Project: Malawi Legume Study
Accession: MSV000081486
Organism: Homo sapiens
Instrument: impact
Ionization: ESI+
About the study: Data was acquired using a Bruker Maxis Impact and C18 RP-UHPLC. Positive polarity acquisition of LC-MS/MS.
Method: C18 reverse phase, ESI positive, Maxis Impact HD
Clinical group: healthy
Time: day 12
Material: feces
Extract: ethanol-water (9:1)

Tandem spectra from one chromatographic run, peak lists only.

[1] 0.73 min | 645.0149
x = np.array([247.0444, 278.9900, 355.1929, 366.1408, 375.0532, 424.8895, 444.4609, 449.8650, 461.0351, 463.9501, 492.4861, 505.4417, 512.1196, 521.0185, 551.8734, 556.2244, 556.9426, 645.0178])
int = np.array([86, 69, 72, 72, 69, 67, 72, 78, 81, 78, 69, 78, 100, 81, 75, 75, 75, 72])

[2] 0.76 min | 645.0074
x = np.array([140.0032, 204.0959, 234.9024, 273.0353, 274.9739, 303.1705, 399.9844, 414.0008, 416.0199, 444.0351, 507.6701, 520.9660, 527.6288, 545.5009, 556.2101, 559.1355, 567.9352, 597.9763])
int = np.array([65, 100, 62, 80, 70, 65, 77, 90, 60, 60, 80, 57, 70, 60, 70, 85, 60, 60])

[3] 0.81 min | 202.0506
x = np.array([105.0664, 119.9732, 121.0377, 122.0945, 123.0941, 132.9525, 140.0970, 157.1290, 174.0311, 177.0072, 202.0481])
int = np.array([4, 26, 5, 100, 4, 3, 5, 3, 5, 4, 30])

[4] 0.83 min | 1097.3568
x = np.array([122.0944, 197.0952, 202.0511, 203.0541, 204.0473, 220.0616, 301.1587, 376.1587, 381.1119, 382.1167, 383.1116, 560.1747, 561.1774, 562.1727, 739.2351, 740.2450, 741.2300])
int = np.array([4, 5, 100, 10, 3, 23, 3, 4, 79, 11, 7, 84, 16, 11, 21, 3, 5])

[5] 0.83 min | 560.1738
x = np.array([83.0855, 122.0941, 123.0981, 197.0977, 202.0505, 203.0525, 204.0454, 220.0607, 221.0625, 301.1538, 305.0310, 346.0646, 381.1131, 382.1172, 383.1106])
int = np.array([10, 37, 4, 4, 100, 8, 3, 36, 4, 4, 3, 3, 38, 4, 6])

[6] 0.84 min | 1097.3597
x = np.array([122.0938, 197.0956, 202.0513, 203.0531, 204.0467, 220.0615, 376.1565, 381.1128, 382.1157, 383.1096, 560.1749, 561.1751, 562.1728, 739.2378, 740.2379, 741.2344])
int = np.array([4, 6, 100, 6, 3, 21, 3, 91, 16, 8, 76, 17, 11, 20, 8, 6])

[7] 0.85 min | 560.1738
x = np.array([83.0878, 122.0943, 140.1053, 197.0960, 202.0511, 203.0522, 220.0601, 221.0621, 346.0705, 351.0181, 381.1128, 382.1147, 387.1037])
int = np.array([5, 26, 3, 5, 100, 5, 33, 3, 3, 3, 32, 3, 3])

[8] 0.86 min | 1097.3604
x = np.array([122.0930, 197.0963, 202.0511, 203.0532, 220.0614, 381.1121, 382.1161, 383.1081, 560.1752, 561.1755, 562.1743, 739.2374, 740.2393, 741.2305])
int = np.array([6, 6, 82, 7, 18, 81, 11, 7, 100, 24, 14, 28, 10, 6])

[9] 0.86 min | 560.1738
x = np.array([83.0875, 119.9739, 122.0944, 123.0964, 140.1052, 197.0956, 202.0513, 203.0531, 204.0447, 220.0616, 243.0778, 301.1530, 381.1131, 382.1080, 383.1153, 387.1138, 512.0808])
int = np.array([9, 3, 28, 4, 3, 4, 100, 8, 7, 39, 4, 3, 35, 3, 4, 6, 4])

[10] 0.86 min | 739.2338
x = np.array([83.0861, 122.0947, 202.0501, 203.0553, 204.0507, 220.0600, 301.1480, 351.0173, 381.1120, 382.1147, 383.1153, 387.1066, 468.1340, 512.0699, 559.1658, 560.1801, 580.1551])
int = np.array([10, 17, 100, 7, 6, 32, 4, 4, 84, 15, 10, 3, 6, 9, 5, 10, 4])

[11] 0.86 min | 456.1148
x = np.array([83.0855, 98.9836, 135.9375, 152.9638, 153.9464, 170.9767, 171.9583, 186.9465, 188.9857, 189.9721, 206.9965, 268.9416, 284.9064, 314.0683, 351.0229, 433.0969, 434.1059, 456.1121])
int = np.array([40, 16, 26, 23, 22, 61, 48, 37, 62, 45, 16, 48, 21, 16, 53, 100, 21, 26])

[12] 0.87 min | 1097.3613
x = np.array([122.0958, 197.0958, 202.0510, 203.0552, 204.0477, 220.0611, 381.1118, 382.1148, 383.1082, 560.1733, 561.1756, 562.1696, 739.2365, 740.2396, 741.2341])
int = np.array([4, 3, 84, 6, 4, 18, 73, 10, 9, 100, 22, 16, 26, 11, 5])

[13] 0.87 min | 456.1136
x = np.array([98.9847, 135.9377, 152.9624, 153.9509, 168.9368, 170.9758, 186.9443, 188.9854, 189.9691, 206.9606, 266.9359, 268.9387, 271.0621, 284.9190, 351.0190, 433.0998, 434.0925, 451.1059])
int = np.array([9, 8, 36, 39, 8, 37, 13, 12, 15, 9, 7, 39, 8, 16, 23, 100, 12, 9])

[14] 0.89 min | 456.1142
x = np.array([83.0861, 135.9389, 152.9635, 153.9485, 170.9738, 171.9601, 186.9456, 188.9848, 189.9702, 268.9417, 286.9507, 290.0576, 351.0281, 366.9941, 433.0987, 434.0973, 435.0912, 446.5046])
int = np.array([18, 46, 14, 9, 11, 16, 22, 63, 17, 57, 10, 10, 26, 17, 100, 17, 15, 11])

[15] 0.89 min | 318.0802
x = np.array([141.0573, 150.0650, 154.0268, 155.0319, 168.0142, 188.0370, 236.0232, 254.0358, 272.0491, 277.0574, 290.0561, 291.0123, 291.0615, 295.0635, 296.0697, 311.0393, 312.0366, 313.0704])
int = np.array([9, 15, 10, 11, 10, 33, 12, 39, 100, 13, 37, 9, 17, 55, 19, 37, 10, 38])

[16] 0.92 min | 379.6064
x = np.array([83.0862, 101.1168, 119.9722, 122.0952, 140.1049, 173.0128, 180.0616, 193.0181, 198.0883, 202.0508, 203.0486, 220.0609, 268.9488, 272.0490, 335.9982, 356.0293, 358.8641, 359.0148])
int = np.array([7, 4, 11, 57, 11, 6, 4, 4, 4, 100, 5, 37, 6, 6, 8, 4, 5, 4])

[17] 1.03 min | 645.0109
x = np.array([255.0594, 269.0092, 382.1126, 398.0833, 398.8252, 405.6666, 413.3264, 415.4996, 417.2187, 422.9241, 424.8189, 476.8858, 557.6125, 563.2642, 578.7532, 593.3074, 630.9958, 645.0140])
int = np.array([24, 25, 34, 24, 27, 25, 31, 49, 24, 25, 30, 26, 28, 26, 34, 34, 27, 100])

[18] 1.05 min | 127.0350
x = np.array([84.9590, 102.9692, 108.0449, 109.0302, 120.9797, 127.0383])
int = np.array([23, 5, 5, 11, 6, 100])

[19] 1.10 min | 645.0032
x = np.array([250.8477, 256.0129, 342.9598, 366.4382, 374.0050, 405.9337, 411.6671, 440.7868, 473.5672, 534.7717, 534.8324, 553.1632, 557.9523, 569.9228, 572.0616, 590.8581, 616.3948, 624.4143])
int = np.array([89, 97, 68, 84, 59, 57, 100, 76, 68, 57, 65, 65, 84, 59, 76, 57, 70, 65])

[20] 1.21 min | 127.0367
x = np.array([84.9596, 86.9578, 98.0386, 102.9481, 102.9723, 120.9790, 127.0394])
int = np.array([60, 5, 8, 4, 16, 4, 100])

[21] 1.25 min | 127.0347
x = np.array([80.0533, 84.9609, 102.9755, 109.0250, 116.9727, 120.9830, 121.0128])
int = np.array([13, 100, 25, 12, 10, 10, 13])

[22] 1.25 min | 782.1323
x = np.array([144.0810, 145.0855, 161.1090, 162.1068, 283.0562, 294.9388, 344.9203, 393.9473, 460.4251, 492.5431, 519.9135, 521.9648, 553.3361, 556.0851, 622.0316, 671.7820, 697.2918, 716.5262])
int = np.array([100, 10, 70, 14, 7, 7, 7, 8, 10, 7, 10, 7, 9, 8, 22, 8, 9, 10])

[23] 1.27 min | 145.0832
x = np.array([84.9610, 92.9425, 100.0728, 102.9667, 104.0435, 116.0616, 117.0580, 122.0190, 127.0529, 131.0330, 143.0759, 145.0809])
int = np.array([100, 31, 25, 28, 35, 23, 67, 59, 36, 35, 32, 80])

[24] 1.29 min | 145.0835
x = np.array([81.0326, 84.9594, 104.0454, 118.0631, 122.0190, 127.0416, 143.0752, 145.0841])
int = np.array([22, 64, 26, 20, 99, 31, 64, 100])

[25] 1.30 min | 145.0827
x = np.array([84.9600, 99.0424, 100.0752, 104.0439, 115.0582, 117.0741, 118.0738, 127.0410, 143.0667, 145.0831])
int = np.array([40, 34, 16, 15, 55, 50, 27, 18, 37, 100])

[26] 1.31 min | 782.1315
x = np.array([129.0516, 144.0795, 145.0827, 161.1070, 162.1090, 210.0762, 232.0190, 279.0423, 290.0060, 309.9547, 337.2086, 354.8814, 586.9391, 609.0574, 611.3978, 622.0273, 641.9126, 664.9448])
int = np.array([8, 100, 25, 62, 11, 8, 10, 8, 7, 8, 8, 7, 8, 8, 10, 50, 8, 10])

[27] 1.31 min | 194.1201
x = np.array([92.0668, 131.0286, 135.0430, 136.0447, 145.0310, 148.0867, 150.0924, 152.9252, 156.9576, 170.0876, 170.9234, 170.9738])
int = np.array([34, 53, 100, 60, 55, 79, 53, 53, 45, 66, 51, 49])

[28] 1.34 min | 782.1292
x = np.array([117.0586, 144.0807, 161.0481, 161.1086, 167.1023, 221.0886, 352.9338, 386.1551, 474.5070, 540.0001, 597.9645, 622.0272, 623.0344, 631.9925, 634.0004, 644.0075, 718.5259, 733.0874])
int = np.array([5, 100, 6, 50, 5, 6, 5, 6, 6, 7, 5, 19, 7, 5, 5, 9, 5, 5])

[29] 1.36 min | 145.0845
x = np.array([99.0203, 102.9736, 115.0588, 116.0587, 116.9974, 117.0374, 117.0719, 118.0741, 120.0273, 122.0186, 127.0617, 129.0627, 142.0297, 143.0754, 145.0852])
int = np.array([40, 27, 40, 41, 27, 27, 71, 25, 27, 100, 47, 29, 36, 38, 60])

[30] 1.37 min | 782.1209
x = np.array([143.0705, 144.0801, 145.0779, 156.0522, 161.1077, 212.1484, 269.9475, 336.9973, 434.4196, 490.5730, 530.0297, 536.8721, 542.1964, 542.8396, 567.5038, 621.9810, 622.0250, 644.0375])
int = np.array([9, 83, 9, 6, 100, 8, 7, 7, 7, 6, 6, 7, 9, 6, 19, 7, 21, 8])

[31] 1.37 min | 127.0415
x = np.array([84.9607, 102.9690, 109.0290, 122.9710, 127.0381])
int = np.array([21, 17, 5, 3, 100])

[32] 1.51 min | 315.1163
x = np.array([140.0633, 141.0918, 149.0244, 149.0597, 150.0622, 177.0188, 214.9552, 215.0203, 229.0038, 245.0492, 247.0882, 256.9326, 273.9865, 292.9777, 293.0140, 293.0337, 295.9462, 313.0682])
int = np.array([5, 6, 7, 100, 14, 6, 5, 4, 7, 6, 5, 9, 6, 6, 4, 5, 6, 6])

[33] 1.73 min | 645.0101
x = np.array([114.0640, 179.0033, 254.0188, 313.0033, 359.8875, 392.7849, 404.3956, 407.0608, 440.4263, 449.5222, 459.9601, 461.9751, 477.1088, 487.5248, 500.0126, 536.9792, 599.2985, 645.0126])
int = np.array([33, 23, 37, 41, 22, 22, 25, 24, 27, 26, 24, 40, 32, 27, 23, 40, 26, 100])

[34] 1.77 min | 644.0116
x = np.array([212.0379, 291.0020, 331.3177, 337.1032, 340.9943, 408.0744, 434.9320, 456.8281, 471.4000, 484.8313, 489.4223, 563.7926, 563.9730, 566.6176, 603.0190, 623.2093, 640.3287, 644.0112])
int = np.array([8, 7, 7, 7, 10, 8, 13, 11, 14, 8, 7, 7, 13, 9, 10, 9, 8, 100])

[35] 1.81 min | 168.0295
x = np.array([84.9604, 88.0243, 107.0888, 108.0519, 120.9799, 121.0912, 125.0855, 125.9731, 126.9695, 134.0554, 141.9794, 143.9955, 149.9397, 150.0699, 151.0121, 151.0403, 153.0163, 158.9966])
int = np.array([100, 9, 8, 8, 27, 9, 8, 7, 8, 8, 9, 26, 16, 13, 8, 11, 8, 8])

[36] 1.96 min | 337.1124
x = np.array([110.9764, 130.0665, 163.0370, 176.0670, 181.0747, 186.0557, 189.1749, 207.8854, 224.1104, 251.1048, 253.0397, 257.9691, 266.0791, 275.9229, 297.1996, 300.9906, 302.0001, 320.1007])
int = np.array([25, 100, 29, 68, 25, 30, 25, 24, 26, 24, 31, 45, 24, 45, 24, 25, 34, 25])

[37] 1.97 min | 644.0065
x = np.array([175.0028, 178.9997, 237.0253, 330.9647, 372.4481, 377.9177, 381.9897, 437.3614, 442.4323, 448.9565, 483.0210, 488.9051, 532.3184, 605.1985, 607.4904, 610.4405, 641.0074, 644.0134])
int = np.array([10, 9, 11, 8, 8, 9, 7, 6, 9, 7, 7, 8, 11, 8, 8, 7, 8, 100])

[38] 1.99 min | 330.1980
x = np.array([86.0974, 98.0587, 126.0566, 149.0588, 156.0783, 157.0821, 171.1403, 183.1499, 184.1602, 195.1139, 209.0875, 211.1448, 237.1338, 255.1478, 274.1487, 274.1827, 294.1830, 312.1834])
int = np.array([28, 18, 30, 100, 54, 15, 12, 84, 14, 16, 28, 50, 16, 22, 14, 21, 15, 15])

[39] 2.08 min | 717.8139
x = np.array([138.0552, 168.0633, 204.0874, 205.0841, 261.1261, 366.1397, 367.1306, 380.0765, 421.2512, 440.3563, 444.2587, 532.9762, 569.6763, 571.2922, 588.2593, 589.3055, 704.3691, 705.3548])
int = np.array([49, 24, 65, 9, 13, 100, 21, 8, 8, 8, 8, 9, 10, 8, 10, 19, 12, 14])

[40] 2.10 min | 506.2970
x = np.array([105.0314, 127.0564, 167.1200, 195.1086, 196.1148, 215.1432, 312.1911, 313.1869, 330.7921, 377.9001, 379.3384, 390.0762, 405.0651, 408.1848, 409.2485, 446.5330, 498.7658, 506.2939])
int = np.array([7, 7, 8, 7, 8, 18, 23, 7, 7, 7, 10, 8, 9, 7, 30, 7, 8, 100])

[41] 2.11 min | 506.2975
x = np.array([120.0818, 126.0601, 140.0500, 180.0134, 203.9791, 204.1154, 215.1384, 216.1441, 255.0660, 312.1870, 313.1888, 334.1511, 351.0222, 409.1685, 409.2414, 448.7643, 503.1929, 506.2982])
int = np.array([9, 12, 6, 7, 6, 9, 24, 9, 9, 24, 6, 6, 8, 5, 8, 13, 7, 100])

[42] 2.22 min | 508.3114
x = np.array([126.0554, 197.1248, 215.1371, 264.0348, 293.0087, 312.1906, 344.9165, 365.9345, 367.0963, 373.3796, 385.4064, 409.2438, 437.0824, 456.0662, 476.7049, 498.7300, 506.3063, 508.3135])
int = np.array([10, 9, 15, 6, 7, 54, 7, 7, 8, 7, 7, 24, 7, 7, 7, 9, 15, 100])

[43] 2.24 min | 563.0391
x = np.array([156.0136, 188.1483, 206.1324, 233.0640, 271.0274, 274.0857, 293.0145, 294.0170, 295.0105, 334.0335, 344.9977, 356.0690, 361.9871, 369.1974, 410.6590, 514.6684, 532.7601, 547.9002])
int = np.array([9, 6, 8, 8, 6, 8, 100, 25, 14, 10, 7, 7, 9, 7, 7, 7, 7, 7])

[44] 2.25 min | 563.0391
x = np.array([91.0426, 172.0726, 237.0827, 271.0314, 279.8987, 293.0141, 293.3047, 294.0151, 295.0131, 302.9086, 311.0265, 363.0067, 407.4712, 407.7135, 413.9701, 428.9290, 459.9116, 504.9561])
int = np.array([6, 4, 4, 10, 4, 100, 4, 23, 8, 4, 14, 5, 7, 4, 4, 6, 4, 4])

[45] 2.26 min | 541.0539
x = np.array([108.0376, 133.9735, 156.0105, 229.0432, 241.9378, 265.0944, 270.9970, 271.0320, 272.0337, 273.0366, 276.1349, 332.9936, 344.9939, 368.3756, 413.0346, 455.1663, 477.3820, 489.1532])
int = np.array([6, 8, 55, 5, 5, 7, 7, 100, 20, 9, 6, 6, 6, 5, 5, 7, 5, 5])

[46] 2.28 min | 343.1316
x = np.array([99.0455, 105.0315, 120.0809, 140.0400, 149.0624, 163.0763, 183.0346, 189.9942, 198.0134, 219.0780, 248.9642, 274.9890, 286.9728, 288.9777, 305.3359, 327.0006, 334.6734, 343.1324])
int = np.array([7, 6, 6, 6, 6, 10, 7, 7, 7, 6, 8, 6, 7, 6, 11, 11, 9, 100])

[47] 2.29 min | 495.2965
x = np.array([84.0743, 111.0444, 126.0634, 129.1388, 148.0455, 155.1165, 275.1853, 277.1143, 337.0918, 344.1405, 345.0215, 349.2634, 373.0656, 375.0645, 375.2299, 382.0110, 475.9132, 495.2899])
int = np.array([9, 7, 8, 12, 7, 19, 8, 8, 9, 9, 9, 8, 8, 9, 11, 12, 11, 100])

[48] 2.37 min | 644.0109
x = np.array([108.0577, 141.0646, 157.0073, 262.8387, 327.0338, 337.2086, 337.3731, 397.9216, 401.9887, 437.9019, 454.9229, 470.2007, 501.1098, 520.9681, 544.2125, 556.2927, 596.1400, 644.0157])
int = np.array([11, 8, 11, 9, 13, 9, 17, 17, 10, 9, 10, 11, 14, 10, 11, 15, 10, 100])

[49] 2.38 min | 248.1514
x = np.array([84.0822, 112.1112, 119.0500, 129.1366, 130.1389, 146.0387, 147.0427, 155.1173, 183.0826, 210.1066, 218.1366, 225.0913, 226.0932, 227.1454, 229.2013, 230.2052, 239.1043, 248.1521])
int = np.array([8, 16, 16, 12, 9, 6, 6, 42, 9, 6, 6, 85, 7, 9, 41, 7, 6, 100])

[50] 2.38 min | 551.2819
x = np.array([97.0294, 99.0905, 100.0743, 144.0668, 167.0618, 207.0647, 209.1077, 267.0640, 307.0611, 341.2183, 366.1215, 378.1279, 452.3782, 481.0293, 510.8571, 516.0872, 542.7355, 551.2859])
int = np.array([8, 8, 9, 9, 8, 12, 11, 9, 15, 10, 9, 10, 14, 9, 12, 9, 13, 100])

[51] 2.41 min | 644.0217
x = np.array([142.9528, 148.0492, 165.0363, 205.0221, 219.8620, 381.1829, 428.9184, 530.6588, 540.0895, 542.9241, 543.5778, 550.5864, 555.3184, 564.1038, 572.4702, 583.4078, 589.5554, 602.9669])
int = np.array([89, 92, 89, 100, 89, 97, 89, 83, 83, 94, 92, 97, 89, 86, 83, 86, 86, 86])

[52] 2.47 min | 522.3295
x = np.array([115.1236, 132.0299, 140.0711, 212.1471, 215.1410, 228.0038, 240.0307, 246.0657, 308.1973, 312.1949, 313.1941, 388.2911, 409.2399, 410.2590, 437.1458, 471.7293, 496.8844, 522.3248])
int = np.array([6, 7, 7, 7, 23, 8, 6, 6, 8, 61, 10, 7, 25, 11, 6, 7, 9, 100])

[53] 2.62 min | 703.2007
x = np.array([162.0542, 163.0566, 190.0485, 208.0712, 250.0718, 336.3801, 352.0994, 379.3994, 385.0546, 404.7953, 426.4566, 476.1868, 601.1700, 626.5283, 636.2071, 644.0128, 661.3260, 703.1976])
int = np.array([100, 14, 16, 9, 10, 10, 16, 10, 11, 10, 11, 11, 11, 10, 10, 40, 10, 27])

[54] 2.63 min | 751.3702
x = np.array([126.0533, 138.0541, 144.0657, 168.0678, 169.0733, 186.0823, 187.0793, 199.1109, 204.0863, 294.1962, 366.1396, 545.2952, 547.3032, 557.2686, 619.2549, 670.8365, 747.9774, 751.3705])
int = np.array([21, 57, 10, 43, 10, 16, 10, 10, 49, 14, 100, 53, 12, 11, 12, 13, 11, 20])

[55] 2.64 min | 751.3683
x = np.array([126.0547, 138.0557, 144.0669, 168.0656, 181.0949, 186.0748, 199.1041, 204.0871, 205.0874, 227.1724, 294.1801, 312.1963, 366.1405, 367.1421, 528.2626, 545.2942, 546.2996, 589.8181])
int = np.array([21, 100, 8, 58, 14, 24, 11, 89, 8, 10, 10, 13, 79, 22, 7, 51, 15, 16])

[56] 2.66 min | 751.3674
x = np.array([126.0556, 138.0548, 139.0563, 144.0647, 168.0658, 181.0962, 186.0773, 199.1058, 204.0859, 205.0874, 294.1801, 312.1902, 366.1385, 367.1386, 426.2350, 545.2882, 546.2936, 569.2178])
int = np.array([19, 93, 9, 7, 38, 12, 19, 9, 66, 8, 10, 9, 100, 20, 7, 31, 15, 8])

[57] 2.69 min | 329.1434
x = np.array([121.0319, 125.0881, 149.0606, 152.0605, 164.0535, 164.9818, 165.0254, 197.0539, 205.0379, 228.0093, 232.0646, 240.1208, 243.0114, 253.0007, 278.1123, 285.9076, 288.9901, 329.1465])
int = np.array([9, 11, 10, 12, 11, 11, 10, 9, 9, 10, 10, 11, 15, 11, 10, 11, 13, 100])

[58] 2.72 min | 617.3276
x = np.array([86.0963, 243.9372, 245.9373, 247.9329, 267.9389, 274.9343, 316.1650, 329.9586, 331.9553, 393.9715, 411.9777, 413.9743, 455.9892, 475.9948, 477.9923, 540.0072, 558.0140, 617.3282])
int = np.array([24, 24, 40, 30, 25, 23, 25, 24, 27, 61, 23, 48, 33, 31, 36, 100, 24, 28])

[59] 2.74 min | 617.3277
x = np.array([229.9212, 243.9373, 244.9251, 245.9350, 246.9257, 247.9239, 248.9172, 267.9448, 285.9517, 287.9486, 290.9357, 331.9518, 393.9699, 413.9736, 415.9688, 477.9984, 540.0052, 617.3300])
int = np.array([24, 38, 29, 49, 27, 26, 25, 28, 24, 41, 31, 38, 42, 49, 29, 31, 100, 100])

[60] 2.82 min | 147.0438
x = np.array([84.9621, 91.0558, 100.0737, 103.0534, 119.0508, 120.0545, 121.0225, 122.9703, 124.0123, 125.1251, 147.0426])
int = np.array([1, 12, 2, 3, 21, 3, 1, 2, 2, 2, 100])
